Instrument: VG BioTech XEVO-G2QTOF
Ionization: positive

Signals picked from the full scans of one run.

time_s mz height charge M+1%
37 158.961 1.3e3 - -
43 149.953 1.1e3 - -
43 110.009 1.3e4 - -
43 151.036 3.8e3 - -
43 156.015 1.8e3 1 20
43 130.017 1.6e3 - -
43 86.993 1.6e3 - -
43 240.917 1.1e3 - -
43 132.999 4.6e3 1 18
43 184.960 1.1e3 - -
43 114.988 3.3e3 - -
43 183.964 1.5e3 - -
43 128.020 9.2e3 - -
43 182.963 3.4e3 - -
43 216.951 3.1e3 - -
43 111.010 2.5e3 - -
43 125.987 1.5e3 - -
43 200.974 8.3e3 - -
43 201.975 2.8e3 - -
43 223.990 2.6e3 - -
43 129.021 1.9e3 - -
43 202.972 3.0e3 1 17
43 105.003 1.3e3 - -
44 112.007 2.2e3 1 5
44 198.941 3.4e3 - -
44 214.918 1.2e3 - -
45 114.103 8.1e3 1 7
46 130.087 1.8e3 1 9
46 131.129 7.2e3 1 10
46 320.868 4.1e3 - -
46 322.862 1.4e3 - -
46 336.844 1.8e3 - -
46 236.906 1.2e3 - -
47 488.790 1.1e3 - -
47 390.948 1.0e3 - -
48 223.025 1.6e3 - -
48 274.874 1.2e3 - -
48 442.792 1.0e3 - -
48 124.923 3.3e3 - -
48 122.925 1.9e4 - -
48 544.731 5.1e3 - -
48 208.885 7.2e3 1 5
48 374.809 2.4e3 - -
48 546.729 1.1e3 - -
48 542.733 8.5e3 - -
48 626.696 1.5e3 - -
48 710.657 1.3e3 - -
48 878.579 1.1e3 - -
48 962.538 1.0e3 - -
49 290.848 3.2e4 1 5
49 206.887 2.8e4 - -
49 458.771 1.1e4 1 7
49 294.845 1.5e3 - -
49 189.160 1.3e3 - -
49 418.954 2.9e3 1 11
49 231.990 1.7e3 - -
49 294.851 1.1e3 - -
49 251.032 1.0e4 - -
49 334.992 2.2e3 - -
49 235.913 1.1e3 - -
49 586.878 1.1e3 1 28
49 601.773 1.5e3 - -
49 319.874 1.4e3 - -
49 349.886 2.7e3 1 9
49 265.924 2.1e3 - -
49 517.808 1.4e3 1 7
50 253.031 1.7e3 - -
50 151.951 1.6e3 - -
50 376.896 1.5e3 - -
50 601.766 1.1e3 1 17
50 292.935 4.0e3 - -
50 181.962 8.2e3 1 5
50 390.911 2.0e3 - -
50 176.125 1.1e3 - -
50 365.982 1.1e3 - -
50 208.973 1.2e4 1 7
50 306.950 1.4e3 - -
50 335.978 1.1e3 - -
50 421.037 1.0e3 - -
50 351.972 2.5e3 1 13
50 222.989 1.6e4 1 7
50 378.983 2.6e3 - -
50 365.988 2.4e3 - -
50 435.055 1.2e3 - -
50 247.913 1.0e3 - -
50 392.998 5.1e3 1 17
50 213.076 3.5e3 1 6
50 407.013 3.2e3 - -
51 116.071 1.5e3 - -
51 222.030 2.5e3 1 10
51 175.119 2.8e4 1 10
51 104.107 1.7e4 1 7
51 158.093 2.0e3 1 11
51 266.161 1.2e3 - -
51 185.033 9.8e3 1 6
51 167.022 1.8e3 - -
51 286.141 1.3e3 - -
51 156.077 1.2e3 - -
51 212.852 1.1e3 - -
51 304.150 1.4e3 - -
